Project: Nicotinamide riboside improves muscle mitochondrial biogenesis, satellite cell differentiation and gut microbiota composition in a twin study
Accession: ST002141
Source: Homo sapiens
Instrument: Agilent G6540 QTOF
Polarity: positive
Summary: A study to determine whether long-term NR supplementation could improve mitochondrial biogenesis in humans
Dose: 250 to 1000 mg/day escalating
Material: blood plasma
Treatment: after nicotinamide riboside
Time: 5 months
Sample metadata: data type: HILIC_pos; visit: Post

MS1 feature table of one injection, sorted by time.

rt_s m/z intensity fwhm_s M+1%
291 1238.730 4.2e2 5 -
291 380.336 1.1e3 27 -
291 760.819 1.1e3 10 -
291 692.830 9.9e2 9 -
291 896.794 8.2e2 9 -
291 828.804 8.0e2 11 -
291 540.888 7.8e2 8 -
291 1084.784 5.9e2 6 -
291 1032.763 5.7e2 10 -
291 558.855 4.3e2 10 -
291 587.546 4.0e2 12 -
292 360.323 7.5e2 16 -
292 212.144 7.4e2 10 -
292 104.052 7.0e2 2 -
292 527.432 5.5e2 16 53
292 273.166 5.1e2 16 -
292 559.515 4.6e2 23 -
292 227.168 4.2e2 7 -
292 541.448 4.1e2 7 -
292 223.156 3.8e2 5 -
292 245.139 3.8e2 7 -
293 182.079 1.9e3 4 -
293 669.930 6.5e2 2 -
293 465.970 6.3e2 3 -
293 626.837 4.4e2 5 -
293 295.207 4.0e2 4 -
293 311.311 3.8e2 5 -
293 194.022 1.1e3 3 -
293 133.032 1.0e3 2 -
293 322.286 6.2e2 10 -
293 805.904 4.6e2 2 -
293 490.869 4.3e2 11 -
293 422.878 4.2e2 6 -
294 168.123 1.1e3 4 -
294 556.856 1.0e3 12 -
294 176.141 5.0e2 7 -
294 830.803 4.3e2 10 -
295 408.367 1.5e3 25 -
295 144.102 1.1e3 3 -
295 105.954 8.8e2 14 -
295 624.845 8.1e2 13 -
295 685.432 6.9e2 11 56
295 114.055 5.3e2 13 -
295 90.935 4.9e2 12 -
295 450.317 4.4e2 18 -
295 422.883 4.4e2 7 -
295 266.223 5.1e2 16 -
295 354.897 4.7e2 5 -
295 676.863 4.3e2 12 -
295 414.267 4.2e2 14 -
295 615.480 3.9e2 6 -
296 488.870 1.1e3 11 -
296 230.158 6.4e2 16 -
296 454.369 5.2e2 4 -
296 898.788 4.0e2 4 -
296 420.883 1.1e3 11 -
296 600.466 6.3e2 46 -
296 199.125 5.1e2 14 -
296 210.163 5.1e2 7 -
296 546.830 4.2e2 5 -
296 351.330 3.8e2 12 -
296 59.060 3.7e2 9 -
297 352.897 1.0e3 11 -
297 497.421 5.7e2 10 -
297 425.366 5.3e2 21 -
297 478.844 5.0e2 4 -
297 453.395 4.9e2 29 -
297 614.818 4.3e2 4 -
297 391.336 4.0e2 5 -
298 272.233 6.3e2 6 -
298 209.139 4.8e2 11 -
298 265.115 4.3e2 5 -
298 413.266 1.4e3 13 -
298 707.488 6.3e2 9 -
298 251.184 6.0e2 7 -
298 256.176 5.7e2 3 -
298 208.133 5.2e2 17 -
298 171.149 5.2e2 19 -
298 157.133 4.9e2 15 -
299 103.955 1.8e3 12 -
299 216.923 1.8e3 10 -
299 452.393 1.5e3 91 -
299 439.381 7.9e2 16 -
299 316.320 7.0e2 14 -
299 615.486 4.1e2 12 -
299 157.169 4.1e2 13 -
299 82.945 4.0e2 5 -
299 311.317 3.8e2 5 -
299 160.097 1.9e3 3 -
299 212.146 1.1e3 12 -
299 364.340 1.1e3 18 -
299 218.919 9.3e2 10 -
299 284.909 6.2e2 7 -
299 145.099 4.3e2 4 -
299 211.143 4.2e2 7 -
300 626.845 4.0e2 9 -
301 526.430 1.8e3 101 -
301 125.032 5.2e2 24 -
301 286.907 4.1e2 3 -
301 150.112 4.0e2 7 -
